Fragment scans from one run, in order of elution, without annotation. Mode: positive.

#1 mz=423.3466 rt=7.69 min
#1 96.014 81
#2 123.117 182
#3 175.137 78
#4 184.886 81
#5 212.159 91
#6 248.245 91
#7 359.018 88
#8 408.393 84
#9 421.248 91
#10 423.347 999

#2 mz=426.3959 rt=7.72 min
#1 138.131 421
#2 158.965 126
#3 184.135 657
#4 227.180 69
#5 242.284 383
#6 380.391 240
#7 385.233 102
#8 408.390 999
#9 409.392 245
#10 426.397 778

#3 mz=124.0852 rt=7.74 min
#1 74.938 30
#2 83.058 21
#3 124.086 999

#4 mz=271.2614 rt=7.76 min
#1 89.056 702
#2 111.114 594
#3 121.086 648
#4 124.087 999
#5 140.076 648
#6 148.087 729
#7 199.100 594
#8 204.983 648
#9 228.146 675
#10 229.039 594

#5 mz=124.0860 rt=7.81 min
#1 107.057 22
#2 116.967 24
#3 124.087 999

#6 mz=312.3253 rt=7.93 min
#1 88.077 60
#2 136.928 29
#3 181.925 33
#4 252.862 39
#5 260.107 40
#6 270.275 133
#7 282.107 46
#8 288.725 33
#9 298.315 35
#10 312.328 999

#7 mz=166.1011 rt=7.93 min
#1 84.957 115
#2 124.086 999
#3 125.086 226
#4 148.088 317
#5 148.119 75
#6 151.012 127
#7 162.006 83

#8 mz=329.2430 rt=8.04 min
#1 157.109 22
#2 177.160 20
#3 217.208 22
#4 268.268 56
#5 278.961 33
#6 285.275 49
#7 286.285 125
#8 287.291 33
#9 310.876 20
#10 329.243 999

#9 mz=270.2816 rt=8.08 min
#1 85.101 42
#2 109.003 64
#3 146.956 44
#4 173.922 55
#5 189.110 40
#6 211.086 70
#7 218.864 57
#8 230.137 84
#9 231.127 64
#10 270.281 999

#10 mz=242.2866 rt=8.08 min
#1 147.087 500
#2 218.998 579
#3 226.185 999

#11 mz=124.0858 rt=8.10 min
#1 81.070 14
#2 83.060 13
#3 107.054 20
#4 115.970 13
#5 124.086 999

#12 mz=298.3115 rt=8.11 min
#1 97.064 41
#2 123.040 51
#3 149.136 44
#4 169.081 41
#5 169.154 38
#6 184.890 110
#7 222.220 48
#8 257.245 44
#9 284.147 59
#10 298.312 999

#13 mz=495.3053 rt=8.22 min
#1 151.079 62
#2 158.962 57
#3 167.106 60
#4 252.885 65
#5 262.855 91
#6 269.203 62
#7 351.195 65
#8 400.859 69
#9 456.919 120
#10 495.299 999

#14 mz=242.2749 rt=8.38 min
#1 133.974 962
#2 184.075 777
#3 184.890 703
#4 190.981 777
#5 202.892 703
#6 218.995 962
#7 227.107 999

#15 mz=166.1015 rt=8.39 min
#1 107.061 59
#2 122.071 74
#3 124.085 999
#4 125.075 216
#5 125.096 126
#6 137.113 65
#7 148.080 92

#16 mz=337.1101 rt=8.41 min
#1 80.951 50
#2 137.113 41
#3 233.233 45
#4 249.150 37
#5 282.272 37
#6 296.973 39
#7 319.343 52
#8 321.313 80
#9 330.812 37
#10 337.106 999

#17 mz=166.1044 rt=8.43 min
#1 83.059 50
#2 84.042 83
#3 107.059 196
#4 120.082 65
#5 123.091 133
#6 124.052 62
#7 124.087 999
#8 125.070 234
#9 149.082 50
#10 150.071 62

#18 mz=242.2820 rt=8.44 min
#1 156.054 71
#2 202.885 47
#3 214.095 57
#4 242.284 999

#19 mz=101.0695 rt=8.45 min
#1 100.073 62
#2 100.112 105
#3 101.072 999

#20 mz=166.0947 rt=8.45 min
#1 124.085 719
#2 125.069 159
#3 125.089 35
#4 148.086 31
#5 150.066 31
#6 160.910 35
#7 166.098 999

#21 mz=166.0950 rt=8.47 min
#1 108.980 38
#2 124.088 538
#3 125.079 71
#4 139.086 40
#5 143.968 44
#6 148.055 61
#7 150.061 48
#8 166.098 999

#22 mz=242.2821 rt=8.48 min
#1 133.968 68
#2 215.131 86
#3 233.899 65
#4 242.283 999

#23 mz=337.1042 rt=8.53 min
#1 81.070 30
#2 101.876 34
#3 107.078 26
#4 133.068 27
#5 169.032 34
#6 179.147 38
#7 200.946 26
#8 221.231 30
#9 335.174 56
#10 337.107 999

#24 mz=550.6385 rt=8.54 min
#1 215.147 453
#2 240.054 533
#3 257.190 399
#4 296.248 399
#5 298.349 999
#6 303.053 626
#7 371.127 413
#8 484.925 479
#9 547.457 399
#10 548.063 639

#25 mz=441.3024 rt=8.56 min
#1 101.073 127
#2 123.115 76
#3 214.250 73
#4 237.103 79
#5 351.241 98
#6 352.677 76
#7 381.344 79
#8 423.406 73
#9 439.250 152
#10 441.297 999

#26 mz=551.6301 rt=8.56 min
#1 135.120 50
#2 196.132 52
#3 214.137 50
#4 249.032 54
#5 260.218 66
#6 298.344 356
#7 480.577 66
#8 547.212 60
#9 549.325 70
#10 551.633 999

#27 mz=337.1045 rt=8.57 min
#1 153.977 17
#2 198.090 12
#3 215.103 20
#4 227.167 16
#5 266.982 12
#6 277.051 16
#7 296.133 31
#8 335.140 15
#9 335.180 13
#10 337.107 999

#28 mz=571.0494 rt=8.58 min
#1 76.077 134
#2 114.862 168
#3 254.146 126
#4 259.106 118
#5 275.162 118
#6 283.072 143
#7 382.804 118
#8 527.772 126
#9 528.683 122
#10 571.049 999

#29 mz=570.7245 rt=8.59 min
#1 148.013 84
#2 186.127 176
#3 215.150 87
#4 297.269 95
#5 300.278 90
#6 371.264 90
#7 492.787 92
#8 568.437 87
#9 568.490 92
#10 570.721 999

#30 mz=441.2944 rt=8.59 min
#1 85.102 86
#2 107.966 73
#3 127.155 71
#4 181.084 81
#5 214.085 65
#6 227.130 65
#7 315.153 81
#8 394.400 78
#9 439.209 81
#10 441.300 999

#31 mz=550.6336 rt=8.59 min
#1 81.044 37
#2 117.089 37
#3 158.961 26
#4 175.128 30
#5 186.041 26
#6 281.304 31
#7 298.348 81
#8 548.450 33
#9 548.486 29
#10 550.632 999

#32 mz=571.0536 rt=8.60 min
#1 81.031 167
#2 115.078 97
#3 184.886 84
#4 186.129 152
#5 233.173 97
#6 438.282 103
#7 552.594 70
#8 568.579 145
#9 569.354 73
#10 571.055 999

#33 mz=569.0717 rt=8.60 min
#1 145.100 581
#2 184.893 563
#3 194.113 672
#4 244.171 726
#5 255.153 636
#6 273.179 654
#7 300.297 999
#8 381.390 672
#9 413.311 599
#10 473.278 545

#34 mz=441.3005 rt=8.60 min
#1 82.941 66
#2 131.084 77
#3 162.902 103
#4 182.070 83
#5 271.053 83
#6 284.807 92
#7 300.969 89
#8 375.200 72
#9 439.237 149
#10 441.297 999

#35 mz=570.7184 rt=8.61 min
#1 81.031 69
#2 87.041 35
#3 215.155 47
#4 233.170 45
#5 273.184 46
#6 352.793 47
#7 563.396 42
#8 567.359 40
#9 568.561 55
#10 570.718 999

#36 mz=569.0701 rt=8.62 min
#1 181.105 434
#2 252.260 381
#3 259.960 381
#4 282.283 565
#5 286.864 710
#6 291.215 434
#7 313.276 618
#8 520.763 460
#9 561.354 473
#10 566.578 999

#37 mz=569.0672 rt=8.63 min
#1 81.032 884
#2 117.089 999
#3 184.891 461
#4 242.167 474
#5 262.142 525
#6 270.280 512
#7 273.185 474
#8 283.279 461
#9 535.323 461
#10 564.375 525

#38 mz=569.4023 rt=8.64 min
#1 81.031 806
#2 186.125 999
#3 215.149 554
#4 215.814 554
#5 247.831 602
#6 284.816 782
#7 312.328 686
#8 371.236 782
#9 482.734 638
#10 566.574 626

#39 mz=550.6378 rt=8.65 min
#1 117.093 43
#2 126.980 44
#3 140.069 27
#4 175.142 66
#5 180.869 28
#6 184.890 47
#7 190.903 40
#8 298.344 42
#9 425.826 34
#10 550.631 999

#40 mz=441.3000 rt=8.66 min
#1 90.978 131
#2 155.006 77
#3 184.892 96
#4 228.122 109
#5 235.129 83
#6 272.967 138
#7 278.830 77
#8 284.808 138
#9 394.296 99
#10 441.298 999

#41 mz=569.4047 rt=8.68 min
#1 81.031 720
#2 117.086 999
#3 157.106 346
#4 247.824 500
#5 284.814 317
#6 331.739 432
#7 342.775 509
#8 546.648 317
#9 566.582 355
#10 566.661 307

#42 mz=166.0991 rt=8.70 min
#1 81.041 39
#2 120.078 33
#3 124.086 999
#4 135.949 33
#5 148.088 43
#6 149.087 68
#7 150.064 35
#8 150.087 49
#9 166.098 993

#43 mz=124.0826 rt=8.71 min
#1 77.040 279
#2 107.060 999
#3 110.984 314
#4 113.919 360
#5 116.972 314

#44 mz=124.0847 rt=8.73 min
#1 83.061 31
#2 84.055 9
#3 107.065 9
#4 110.035 8
#5 124.086 999

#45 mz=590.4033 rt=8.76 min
#1 81.029 84
#2 117.088 46
#3 186.124 55
#4 233.183 54
#5 247.825 42
#6 587.548 907
#7 588.093 46
#8 588.495 43
#9 588.549 302
#10 590.401 999

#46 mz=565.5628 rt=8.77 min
#1 281.295 284
#2 282.281 550
#3 283.282 198
#4 299.304 280
#5 309.331 241
#6 310.311 999
#7 311.314 374
#8 327.334 153
#9 563.378 185
#10 565.568 983

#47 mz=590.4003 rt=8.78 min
#1 81.032 42
#2 117.089 53
#3 186.126 79
#4 247.828 49
#5 273.187 81
#6 352.801 60
#7 371.245 42
#8 587.549 697
#9 588.552 418
#10 590.400 999

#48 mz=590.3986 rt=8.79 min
#1 81.029 59
#2 117.091 54
#3 175.134 48
#4 215.143 30
#5 244.165 48
#6 252.878 28
#7 587.549 582
#8 588.410 29
#9 588.553 293
#10 590.401 999

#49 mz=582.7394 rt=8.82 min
#1 80.948 260
#2 81.029 550
#3 117.090 999
#4 157.100 246
#5 186.125 783
#6 215.146 594
#7 233.181 374
#8 244.163 383
#9 273.188 282
#10 302.212 326

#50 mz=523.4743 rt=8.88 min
#1 190.901 999
#2 208.914 270
#3 264.265 201
#4 320.866 183
#5 322.024 122
#6 388.848 147
#7 508.472 133
#8 518.327 306
#9 521.341 144
#10 523.479 370

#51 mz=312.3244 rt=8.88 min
#1 124.084 83
#2 125.097 77
#3 184.887 128
#4 242.844 131
#5 255.123 92
#6 267.877 113
#7 270.284 113
#8 272.156 89
#9 310.309 241
#10 312.328 999

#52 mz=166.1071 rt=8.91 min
#1 83.059 90
#2 109.076 37
#3 120.079 53
#4 124.086 999
#5 125.075 142
#6 125.988 32
#7 126.076 43
#8 131.070 28
#9 149.102 65

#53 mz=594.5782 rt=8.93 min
#1 90.977 367
#2 236.237 523
#3 264.269 999
#4 265.271 224
#5 284.808 187
#6 309.276 204
#7 576.576 836
#8 577.574 245
#9 591.077 184
#10 591.402 265

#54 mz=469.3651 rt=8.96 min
#1 107.961 66
#2 252.877 47
#3 284.812 49
#4 295.146 49
#5 352.796 73
#6 401.292 67
#7 407.156 47
#8 445.192 51
#9 467.285 62
#10 469.366 999

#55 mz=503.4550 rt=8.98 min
#1 184.883 102
#2 200.952 88
#3 208.937 88
#4 320.865 93
#5 404.271 91
#6 460.461 91
#7 492.747 96
#8 501.310 128
#9 501.342 166
#10 503.457 999

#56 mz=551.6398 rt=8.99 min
#1 200.121 48
#2 205.092 42
#3 296.334 108
#4 298.342 100
#5 509.099 43
#6 512.582 39
#7 530.858 39
#8 536.966 38
#9 549.402 44
#10 551.634 999

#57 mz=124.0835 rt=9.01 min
#1 83.061 7
#2 100.949 6
#3 124.087 999

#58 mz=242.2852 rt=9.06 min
#1 118.068 68
#2 124.088 53
#3 133.970 41
#4 175.030 53
#5 202.869 89
#6 211.816 51
#7 226.895 53
#8 242.286 999

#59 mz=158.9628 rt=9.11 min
#1 90.977 999
#2 108.991 86
#3 135.973 74

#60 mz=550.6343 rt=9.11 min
#1 87.049 17
#2 262.255 57
#3 264.267 20
#4 298.346 87
#5 299.347 30
#6 340.891 20
#7 466.060 21
#8 516.495 21
#9 534.470 25
#10 550.629 999

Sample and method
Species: Homo sapiens
Mass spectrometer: impact
This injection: time: day 18; clinical group: healthy; extract: ethanol-water (9:1); method: C18 reverse phase, ESI positive, Maxis Impact HD; material: feces
Title: Malawi Legume Study
Repository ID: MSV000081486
